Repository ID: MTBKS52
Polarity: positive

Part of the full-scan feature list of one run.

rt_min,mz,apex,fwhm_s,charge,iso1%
5.51,479.091,1.8e1,4,-,-
5.51,771.142,4.5e1,4,-,-
5.51,829.117,2.0e1,5,-,-
5.52,746.137,8.3e1,2,-,-
5.52,186.954,3.5e1,13,-,-
5.54,693.139,1.8e1,4,-,-
5.55,671.134,6.4e1,4,-,-
5.56,158.962,8.8e1,4,-,-
5.56,835.190,6.9e1,3,-,-
5.56,793.132,2.1e1,3,-,-
5.56,716.134,2.0e1,4,-,-
5.57,613.261,2.2e1,3,-,-
5.57,823.319,1.7e1,4,-,-
5.58,112.021,1.7e1,6,-,-
5.59,271.179,3.1e1,4,-,-
5.60,110.021,1.6e1,19,-,-
5.61,112.018,2.0e1,8,-,-
5.62,158.006,3.4e1,7,-,-
5.63,741.152,3.8e1,6,-,-
5.63,401.136,2.6e1,3,-,-
5.64,997.214,1.9e1,3,-,-
5.67,141.959,3.8e1,10,-,-
5.68,769.137,3.8e1,2,-,-
5.69,130.969,5.5e1,89,-,-
5.69,327.116,4.3e1,4,-,-
5.69,859.128,3.3e1,4,-,-
5.69,589.113,2.2e1,3,-,-
5.71,337.099,7.5e1,3,-,-
5.71,113.966,4.9e1,6,-,-
5.71,494.111,1.7e1,4,-,-
5.72,128.957,4.1e1,7,-,-
5.73,158.002,3.3e1,25,-,-
5.73,774.193,3.0e1,4,-,-
5.76,1055.660,1.7e1,4,-,-
5.77,1047.189,1.7e1,4,-,-
5.77,1127.950,1.6e1,5,-,-
5.78,1466.462,2.8e1,3,-,-
5.78,128.952,3.9e1,8,-,-
5.80,271.178,2.7e1,3,-,-
5.81,102.019,1.6e1,4,-,-
5.84,689.144,1.9e1,3,-,-
5.84,113.968,6.4e1,70,-,-
5.84,357.131,3.7e1,4,-,-
5.85,353.125,7.3e1,3,-,-
5.85,1548.417,6.4e1,4,-,-
5.85,141.964,4.4e1,8,-,-
5.85,226.061,2.6e1,2,-,-
5.86,1800.990,2.1e1,5,-,-
5.88,1081.169,1.9e1,4,-,-
5.89,1123.054,7.0e1,4,-,-
5.89,472.244,5.4e1,3,-,-
5.89,775.142,8.5e1,2,-,-
5.89,139.038,6.5e1,4,-,-
5.89,508.125,3.5e1,3,-,-
5.90,112.020,2.8e1,9,-,-
5.91,158.004,2.7e1,5,-,-
5.92,1468.952,8.3e1,4,-,-
5.92,831.157,3.2e1,3,-,-
5.92,982.729,3.2e1,7,-,-
5.93,358.126,4.5e1,3,-,-
5.94,1309.887,2.7e1,5,-,-
5.94,345.285,1.5e1,4,-,-
5.95,102.017,1.6e1,5,-,-
5.95,1139.237,3.1e1,5,-,-
5.96,130.968,4.7e1,3,-,-
5.97,687.144,6.8e1,2,-,-
5.97,141.963,4.0e1,11,-,-
5.98,745.137,7.1e1,3,-,-
5.98,493.099,1.5e1,3,-,-
5.99,1429.257,2.2e1,5,-,-
6.00,1469.540,2.3e1,4,-,-
6.01,186.955,3.8e1,24,-,-
6.05,631.119,8.8e1,4,-,-
6.09,527.116,5.9e1,4,-,-
6.10,331.067,6.7e1,4,-,-
6.11,158.003,3.3e1,9,-,-
6.11,393.058,4.3e1,3,-,-
6.11,1209.372,1.9e1,4,-,-
6.14,325.089,2.0e1,3,-,-
6.15,102.019,1.8e1,9,-,-
6.16,865.168,2.1e1,4,-,-
6.16,111.987,1.9e1,3,-,-
6.17,130.969,6.8e1,70,-,-
6.17,186.954,3.2e1,5,-,-
6.18,130.008,2.1e1,7,-,-
6.19,141.961,3.5e1,4,-,-
6.22,130.013,2.3e1,7,-,-
6.22,643.108,3.6e1,4,-,-
6.23,659.143,8.6e1,5,-,-
6.24,158.002,3.0e1,14,-,-
6.24,111.986,1.7e1,8,-,-
6.27,186.955,3.0e1,4,-,-
6.27,110.021,2.1e1,16,-,-
6.28,331.062,7.5e1,4,-,-
6.28,329.052,1.9e1,3,-,-
6.28,102.017,1.6e1,7,-,-
6.29,1123.254,1.5e1,5,-,-
6.31,161.130,7.9e1,3,-,-
6.32,197.149,6.3e1,2,-,-
6.32,422.246,4.1e1,3,-,-
6.33,613.112,6.7e1,3,-,-
6.33,139.988,1.6e1,4,-,-
6.33,612.117,3.8e1,3,-,-
6.34,112.019,2.5e1,26,-,-
6.35,186.952,3.6e1,6,-,-
6.35,515.079,2.0e1,3,-,-
6.36,1704.888,2.8e1,3,-,-
6.36,447.192,2.4e1,4,-,-
6.37,141.962,3.5e1,22,-,-
6.38,157.999,3.5e1,4,-,-
6.43,169.978,2.0e1,6,-,-
6.44,128.951,4.6e1,4,-,-
6.44,130.013,2.2e1,6,-,-
6.45,115.968,1.7e1,10,-,-
6.47,269.130,2.8e1,5,-,-
6.47,1123.073,2.2e1,3,-,-
6.49,895.192,1.9e1,3,-,-
6.50,158.003,3.0e1,3,-,-
6.54,112.021,2.3e1,6,-,-
6.59,158.006,3.1e1,5,-,-
6.64,113.966,5.6e1,5,-,-
6.64,102.018,1.6e1,15,-,-
6.66,113.969,6.0e1,28,-,-
6.66,186.956,4.0e1,6,-,-
6.70,110.021,2.1e1,20,-,-
6.74,158.001,2.9e1,7,-,-
6.77,115.971,1.6e1,4,-,-
6.77,822.151,1.6e1,4,-,-
6.77,128.954,6.3e1,34,-,-
6.79,111.990,2.2e1,6,-,-
6.80,113.966,6.7e1,12,-,-
6.80,285.158,5.3e1,3,-,-
6.80,130.009,1.9e1,7,-,-
6.82,111.986,2.6e1,5,-,-
6.85,171.995,1.6e1,4,-,-
6.86,158.004,3.3e1,12,-,-
6.86,139.988,1.8e1,6,-,-
6.89,112.019,2.9e1,21,-,-
6.90,111.985,2.1e1,9,-,-
6.90,110.024,1.5e1,4,-,-
6.92,113.968,6.2e1,10,-,-
6.92,130.008,1.6e1,8,-,-
6.94,154.991,1.7e1,7,-,-
6.96,110.020,2.1e1,13,-,-
6.97,115.968,1.9e1,6,-,-
6.99,102.012,1.6e1,3,-,-
7.00,491.091,1.9e1,4,-,-
7.02,111.022,6.8e1,70,-,-
7.02,145.937,1.7e1,5,-,-
7.03,158.002,3.1e1,6,-,-
7.04,110.024,1.5e1,7,-,-
7.05,329.053,1.6e1,3,-,-
7.07,141.961,3.9e1,28,-,-
7.07,112.019,2.9e1,10,-,-
7.08,333.076,9.2e1,2,-,-
7.09,130.010,2.4e1,7,-,-
7.10,910.053,2.0e1,3,-,-
7.10,115.969,1.7e1,5,-,-
7.11,186.955,3.8e1,14,-,-
7.11,158.005,3.5e1,7,-,-
7.11,141.959,2.6e1,5,-,-
7.13,843.156,7.8e1,4,-,-
7.15,695.342,5.3e1,3,-,-
7.15,307.075,5.2e1,4,-,-
7.15,424.132,4.1e1,3,-,-
7.15,382.133,2.3e1,4,-,-
7.15,347.246,1.9e1,3,-,-
7.16,1092.404,8.2e1,2,-,-
7.16,692.301,5.7e1,2,-,-
7.16,133.103,5.4e1,3,-,-
7.16,360.256,5.1e1,5,-,-
7.16,267.054,5.1e1,3,-,-
7.16,657.400,2.6e1,2,-,-
7.16,258.189,2.0e1,3,-,-
7.16,121.103,1.9e1,2,-,-
7.17,266.053,8.4e1,4,-,-
7.17,374.270,7.1e1,5,-,-
7.17,135.117,5.3e1,4,-,-
7.17,384.131,2.7e1,5,-,-
7.17,131.088,2.0e1,2,-,-
7.21,111.987,2.5e1,6,-,-
7.22,158.001,3.0e1,4,-,-
7.23,169.974,1.5e1,5,-,-
7.24,171.996,1.7e1,4,-,-
7.26,130.971,5.8e1,13,-,-
7.27,659.082,8.4e1,4,-,-
7.28,659.092,8.6e1,3,-,-
7.30,549.100,3.1e1,2,-,-
7.31,102.017,1.6e1,5,-,-
7.32,186.957,4.1e1,4,-,-
7.32,130.010,2.2e1,7,-,-
7.36,128.953,5.0e1,22,-,-
7.37,112.019,3.2e1,11,-,-
7.37,100.514,2.0e1,4,-,-
7.38,226.172,5.3e1,4,-,-
7.38,158.005,3.4e1,13,-,-
7.38,110.024,2.3e1,8,-,-
7.41,141.961,4.4e1,18,-,-
7.41,473.097,2.3e1,3,-,-
7.42,130.968,5.7e1,12,-,-
7.42,111.985,2.4e1,3,-,-
7.42,110.021,2.0e1,6,-,-
7.45,113.968,6.2e1,18,-,-
7.46,112.020,3.5e1,9,-,-
7.48,186.955,4.2e1,8,-,-
7.48,821.111,2.4e1,5,-,-
7.50,115.968,1.7e1,13,-,-
7.52,211.129,5.5e1,5,-,-
7.52,193.123,1.9e1,3,-,-
7.53,323.067,9.0e1,3,-,-
7.53,238.062,5.5e1,4,-,-
7.53,123.121,2.3e1,4,-,-
7.53,287.045,2.0e1,4,-,-
7.53,279.084,2.5e1,5,-,-
7.55,130.972,5.4e1,3,-,-
7.59,589.394,5.3e1,3,-,-
7.59,362.269,5.1e1,5,-,-
7.59,1102.464,2.7e1,3,-,-
7.59,369.183,8.8e1,3,-,-
7.59,1098.450,7.3e1,3,-,-
7.59,135.120,7.1e1,3,-,-
7.59,1100.471,6.2e1,3,-,-
7.59,151.115,5.7e1,2,-,-
7.59,267.053,5.6e1,4,-,-
7.59,167.141,5.2e1,4,-,-
7.59,389.138,4.6e1,3,-,-
7.59,723.342,4.5e1,3,-,-
7.59,121.107,2.3e1,5,-,-
7.59,427.143,1.8e1,3,-,-
7.59,136.121,1.6e1,3,-,-
7.60,376.281,7.1e1,5,-,-
7.60,133.105,6.3e1,4,-,-
7.60,167.145,6.2e1,4,-,-
7.60,259.196,4.2e1,4,-,-
7.60,608.410,3.6e1,3,-,-
7.60,779.239,2.4e1,4,-,-
7.60,817.271,2.2e1,4,-,-
7.61,613.243,3.1e1,3,-,-
7.61,283.095,2.1e1,4,-,-
7.63,323.070,4.7e1,3,-,-
7.64,128.954,4.5e1,6,-,-
7.64,130.010,1.7e1,5,-,-
7.65,112.018,2.6e1,4,-,-
7.67,599.271,3.8e1,4,-,-
7.69,273.072,6.5e1,4,-,-
7.69,105.073,4.7e1,5,-,-
7.69,107.090,3.0e1,4,-,-
7.69,115.080,3.0e1,3,-,-
7.70,135.119,8.6e1,4,-,-
7.70,121.103,5.9e1,3,-,-
7.70,524.224,3.7e1,3,-,-
7.70,536.108,2.3e1,4,-,-
7.70,109.104,1.7e1,5,-,-
7.70,267.103,5.3e1,3,-,-
7.70,310.079,4.0e1,3,-,-
7.70,101.066,1.6e1,3,-,-
7.74,110.023,2.2e1,7,-,-
7.75,112.016,2.4e1,6,-,-
7.75,111.987,2.3e1,10,-,-
7.76,141.963,3.6e1,6,-,-
7.77,113.969,5.2e1,9,-,-
7.80,139.989,1.8e1,4,-,-
7.80,100.515,1.7e1,11,-,-
7.81,179.144,2.3e1,2,-,-
7.81,141.959,3.1e1,7,-,-
7.82,182.977,1.6e1,7,-,-
7.84,351.195,2.5e1,3,-,-
7.84,427.075,1.7e1,6,-,-
7.85,130.969,7.7e1,11,-,-
7.85,111.522,1.6e1,3,-,-
7.86,130.013,2.0e1,8,-,-
7.86,102.017,1.9e1,7,-,-
7.86,158.004,3.5e1,15,-,-
7.86,115.968,1.8e1,11,-,-
7.86,171.993,1.6e1,9,-,-
7.88,110.021,2.0e1,8,-,-
7.90,524.235,2.3e1,3,-,-
7.90,139.988,2.0e1,11,-,-
7.91,186.954,4.4e1,17,-,-
7.92,128.954,6.1e1,32,-,-
7.92,130.972,5.3e1,2,-,-
7.92,112.018,3.8e1,18,-,-
7.94,182.964,1.5e1,4,-,-
7.95,111.984,2.0e1,4,-,-
7.97,158.006,3.1e1,4,-,-
7.99,113.968,6.3e1,17,-,-
8.03,130.969,5.9e1,40,-,-
8.03,141.959,3.7e1,4,-,-
8.05,100.513,1.7e1,17,-,-
8.07,885.154,2.6e1,2,-,-
8.08,110.022,2.9e1,13,-,-
8.08,158.000,3.2e1,7,-,-
8.11,130.014,1.9e1,5,-,-
8.11,154.991,1.6e1,2,-,-
8.12,169.976,1.9e1,6,-,-
8.12,159.967,1.7e1,3,-,-
8.15,149.027,2.6e1,4,-,-
8.16,139.996,1.6e1,4,-,-
8.18,100.511,2.2e1,2,-,-
8.20,111.989,2.8e1,5,-,-
8.21,159.962,1.6e1,7,-,-
8.21,102.015,1.5e1,4,-,-
8.23,141.962,4.2e1,7,-,-
8.23,102.020,1.7e1,5,-,-
8.24,186.955,4.6e1,10,-,-
8.24,157.999,3.6e1,5,-,-
8.26,250.166,2.0e1,10,-,-
8.29,169.972,1.7e1,7,-,-
8.30,211.167,1.8e1,4,-,-
8.30,169.977,1.6e1,7,-,-
8.32,228.190,7.3e1,11,-,-
8.36,186.959,4.2e1,7,-,-
8.36,102.016,1.7e1,8,-,-
8.37,171.989,1.9e1,9,-,-
8.41,353.210,3.9e1,3,-,-
8.41,366.132,3.9e1,3,-,-
8.41,295.216,3.0e1,2,-,-
8.42,109.106,2.9e1,3,-,-
8.42,130.011,2.7e1,3,-,-
8.46,113.968,6.4e1,36,-,-
8.46,139.991,1.9e1,12,-,-
8.46,111.984,1.8e1,6,-,-
8.46,115.968,1.7e1,6,-,-
8.51,186.956,4.4e1,10,-,-
8.51,169.979,1.7e1,8,-,-
8.52,141.965,3.8e1,6,-,-
8.54,154.990,1.7e1,4,-,-
8.54,143.953,1.6e1,3,-,-
8.55,158.002,3.7e1,6,-,-
8.56,130.008,2.2e1,8,-,-
8.58,141.961,4.7e1,15,-,-
8.60,111.522,1.7e1,18,-,-
8.63,115.969,1.9e1,9,-,-
8.63,158.006,3.4e1,5,-,-
8.63,154.985,1.6e1,4,-,-
8.65,111.989,2.1e1,10,-,-
8.67,265.099,7.0e1,3,-,-
8.69,111.985,2.2e1,5,-,-
8.71,130.967,5.4e1,6,-,-
8.71,110.022,2.7e1,46,-,-
8.73,186.953,3.9e1,4,-,-
8.74,154.991,2.4e1,4,-,-
8.74,100.512,2.0e1,13,-,-
8.75,115.969,1.8e1,6,-,-
8.78,141.960,3.5e1,4,-,-
8.78,110.024,2.0e1,5,-,-
8.80,128.955,5.6e1,55,-,-
8.83,130.005,1.5e1,4,-,-
8.85,186.957,4.8e1,10,-,-
8.85,158.003,3.6e1,16,-,-
8.88,130.010,1.9e1,5,-,-
8.89,112.019,5.3e1,60,-,-
8.89,276.199,3.8e1,3,-,-
8.89,221.146,2.0e1,4,-,-
8.90,257.181,2.0e1,5,-,-
8.90,113.968,5.4e1,27,-,-
8.92,141.964,3.6e1,11,-,-
8.93,288.275,2.2e1,5,-,-
8.93,111.988,1.6e1,5,-,-
8.96,141.959,3.8e1,7,-,-
8.98,143.958,1.7e1,7,-,-
9.00,130.011,2.2e1,3,-,-
9.00,110.022,1.7e1,3,-,-
9.01,130.970,5.4e1,22,-,-
9.02,100.514,2.5e1,9,-,-
9.02,169.970,1.6e1,4,-,-
9.04,186.958,3.9e1,7,-,-
9.05,110.025,2.1e1,3,-,-
9.08,141.964,3.6e1,7,-,-
9.12,488.230,4.0e1,4,-,-
9.12,489.073,2.8e1,3,-,-
9.12,281.095,6.1e1,5,-,-
9.12,486.070,5.9e1,5,-,-
9.12,369.152,5.4e1,3,1,30
9.12,826.203,4.4e1,4,-,-
9.12,147.067,3.1e1,4,-,-
9.12,828.186,1.9e1,4,-,-
9.13,405.192,7.8e1,5,-,-
9.13,425.112,5.9e1,5,-,-
9.15,434.222,2.3e1,5,-,-
9.18,128.956,4.1e1,9,-,-
9.18,158.001,3.3e1,4,-,-
9.18,113.969,4.5e1,9,-,-
9.18,115.969,1.9e1,10,-,-
9.19,391.265,2.3e1,3,-,-
9.22,130.971,3.7e1,5,-,-
9.23,112.020,4.7e1,21,-,-
9.24,169.972,1.9e1,5,-,-
9.25,186.954,3.8e1,9,-,-
9.26,130.970,4.6e1,9,-,-
9.27,241.874,1.8e1,5,-,-
9.29,113.968,5.4e1,27,-,-
9.31,128.953,4.3e1,11,-,-
9.31,186.958,3.9e1,20,-,-
9.32,182.982,1.8e1,5,-,-
9.34,110.022,3.0e1,31,-,-
9.35,139.989,2.8e1,16,-,-
9.37,130.967,4.2e1,4,-,-
9.37,111.987,1.9e1,5,-,-
9.40,169.980,1.6e1,9,-,-
